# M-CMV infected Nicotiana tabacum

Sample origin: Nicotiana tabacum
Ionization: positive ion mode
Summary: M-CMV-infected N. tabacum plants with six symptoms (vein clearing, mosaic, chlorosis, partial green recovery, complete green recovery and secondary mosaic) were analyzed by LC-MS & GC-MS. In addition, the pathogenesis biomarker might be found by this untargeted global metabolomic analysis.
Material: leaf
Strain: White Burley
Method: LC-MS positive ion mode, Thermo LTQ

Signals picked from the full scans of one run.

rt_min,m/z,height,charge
4.13,451.3,2.0e4,-
4.13,515.3,1.7e4,-
4.13,453.4,1.7e4,-
4.14,191.1,3.6e4,-
4.14,459.4,2.4e4,-
4.14,825.5,1.9e4,-
4.14,476.4,1.8e4,-
4.16,570.3,2.8e4,1
4.16,363.3,1.8e4,-
4.16,492.4,1.8e4,-
4.16,665.5,1.4e4,-
4.17,305.2,3.7e4,-
4.17,575.3,2.7e4,1
4.17,678.9,2.5e4,1
4.17,293.4,2.4e4,-
4.17,553.5,6.3e4,-
4.17,520.1,5.1e4,1
4.17,525.5,4.3e4,-
4.17,531.4,2.6e4,-
4.17,345.4,2.5e4,-
4.17,687.4,2.5e4,-
4.17,822.0,2.1e4,-
4.17,299.2,2.0e4,-
4.17,500.3,1.9e4,-
4.17,686.5,1.8e4,-
4.17,552.4,1.8e4,-
4.18,483.2,8.1e4,-
4.18,294.0,6.6e4,-
4.18,752.2,3.6e4,1
4.18,389.3,3.2e4,-
4.18,340.1,3.0e4,-
4.18,216.2,2.6e4,-
4.18,390.3,2.4e4,-
4.18,970.3,2.1e4,1
4.18,556.4,2.0e4,-
4.18,877.4,1.7e4,-
4.19,678.1,4.6e4,-
4.19,593.3,4.0e4,1
4.19,670.3,3.5e4,1
4.19,505.2,3.2e4,-
4.19,555.6,3.0e4,-
4.19,805.5,2.5e4,-
4.19,682.0,1.6e4,-
4.19,643.5,1.5e4,-
4.19,606.2,4.8e4,1
4.19,484.3,4.4e4,-
4.19,331.2,4.2e4,-
4.19,611.5,2.6e4,1
4.19,897.9,2.5e4,-
4.19,599.4,2.5e4,-
4.19,397.2,2.2e4,-
4.19,839.3,2.1e4,1
4.19,499.5,2.0e4,-
4.19,836.5,2.0e4,-
4.19,504.1,1.8e4,-
4.19,330.3,1.7e4,-
4.19,705.4,1.5e4,-
4.20,837.3,4.1e4,1
4.20,508.8,1.8e4,-
4.20,599.1,1.5e4,-
4.21,494.5,4.9e4,1
4.21,240.4,3.8e4,-
4.21,537.4,3.4e4,-
4.21,830.5,2.3e4,-
4.21,489.8,2.2e4,-
4.21,496.6,1.5e4,-
4.21,410.3,1.4e4,-
4.21,241.1,5.9e4,1
4.21,536.2,4.9e4,-
4.21,200.1,4.8e4,-
4.21,538.2,3.5e4,-
4.21,489.4,3.2e4,-
4.21,640.4,3.0e4,1
4.21,302.1,3.0e4,-
4.21,231.2,2.8e4,-
4.21,541.4,2.6e4,-
4.21,285.2,2.1e4,-
4.21,535.5,2.1e4,-
4.21,418.2,1.9e4,-
4.21,454.3,1.7e4,-
4.21,326.2,1.6e4,-
4.21,401.5,1.6e4,-
4.21,544.5,1.4e4,-
4.22,217.1,7.6e4,-
4.22,547.7,3.6e4,-
4.22,218.2,3.3e4,-
4.22,357.0,3.1e4,-
4.22,405.3,2.8e4,-
4.22,490.3,2.3e4,1
4.22,254.2,2.0e4,-
4.22,282.2,1.6e4,-
4.23,194.2,6.9e4,-
4.23,356.3,2.8e4,-
4.23,361.4,2.1e4,-
4.23,250.1,5.8e4,-
4.23,395.4,3.9e4,-
4.23,522.3,2.9e4,-
4.23,255.1,2.4e4,-
4.23,432.4,1.4e4,-
4.24,390.2,4.6e4,-
4.24,275.9,2.4e4,-
4.24,257.2,2.2e4,-
4.24,259.2,1.6e4,-
4.25,309.1,4.6e4,-
4.25,821.3,3.4e4,-
4.25,362.2,2.9e4,-
4.25,367.4,1.8e4,-
4.25,841.6,1.7e4,-
4.25,806.6,1.6e4,-
4.25,275.1,1.6e4,-
4.26,238.2,5.5e4,-
4.26,550.3,3.4e4,1
4.26,260.1,2.8e4,1
4.26,411.4,2.0e4,-
4.26,310.2,1.7e4,-
4.26,644.7,1.5e4,-
4.27,559.5,3.8e4,1
4.27,554.4,3.4e4,-
4.27,579.1,1.9e4,-
4.27,663.4,1.5e4,-
4.27,237.2,2.5e4,-
4.27,537.3,2.4e4,-
4.27,671.6,2.3e4,-
4.28,687.4,2.0e4,-
4.28,954.5,7.3e4,1
4.28,268.1,5.9e4,-
4.28,492.3,5.5e4,-
4.28,419.2,2.0e4,-
4.28,687.9,2.0e4,-
4.28,594.4,1.8e4,-
4.28,540.2,1.6e4,-
4.28,645.4,1.5e4,-
4.29,477.4,4.1e4,1
4.29,476.1,2.8e4,-
4.29,433.3,2.0e4,-
4.29,363.2,1.9e4,-
4.29,526.5,1.7e4,-
4.29,416.2,1.7e4,-
4.29,514.6,1.6e4,-
4.29,491.6,1.6e4,-
4.29,512.5,1.5e4,-
4.30,534.1,2.1e4,-
4.31,346.3,3.1e4,-
4.31,854.9,1.6e4,-
4.31,323.3,6.4e4,-
4.31,421.3,2.3e4,-
4.31,121.0,2.0e4,-
4.31,967.5,1.7e4,1
4.31,744.2,1.6e4,-
4.31,820.6,1.6e4,-
4.32,413.4,3.5e4,-
4.32,855.5,3.2e4,-
4.32,524.4,2.7e4,-
4.32,225.2,2.0e4,-
4.32,406.3,2.0e4,-
4.32,414.4,1.6e4,-
4.32,340.4,1.4e4,-
4.33,861.6,4.5e4,1
4.33,303.5,4.2e4,-
4.33,839.3,3.8e4,1
4.33,520.2,3.4e4,-
4.33,405.3,3.3e4,-
4.33,371.5,3.3e4,-
4.33,519.3,2.8e4,-
4.33,226.2,2.7e4,-
4.33,842.4,1.5e4,-
4.34,290.4,5.7e4,-
4.34,300.3,2.6e4,-
4.34,315.2,2.5e4,-
4.34,404.3,1.7e4,-
4.34,493.3,6.2e4,1
4.34,381.4,4.2e4,-
4.34,286.2,2.9e4,-
4.34,540.2,2.6e4,-
4.34,387.4,2.1e4,-
4.34,557.5,2.1e4,-
4.34,382.4,2.0e4,-
4.34,342.3,1.9e4,-
4.34,191.1,1.9e4,-
4.34,316.3,1.6e4,-
4.34,608.3,1.5e4,-
4.35,190.0,5.9e4,-
4.35,587.1,4.7e4,-
4.35,588.0,3.5e4,-
4.35,330.3,2.9e4,-
4.35,331.4,2.5e4,-
4.35,468.0,2.2e4,-
4.36,352.1,8.2e4,1
4.36,578.8,5.4e4,1
4.36,589.6,2.2e4,-
4.37,419.3,3.4e4,1
4.37,543.6,2.9e4,1
4.37,440.4,2.9e4,-
4.37,473.3,2.3e4,-
4.37,355.0,6.0e4,-
4.37,206.1,4.2e4,-
4.37,483.2,3.2e4,-
4.37,399.3,2.4e4,-
4.37,439.5,1.9e4,-
4.37,434.3,1.7e4,-
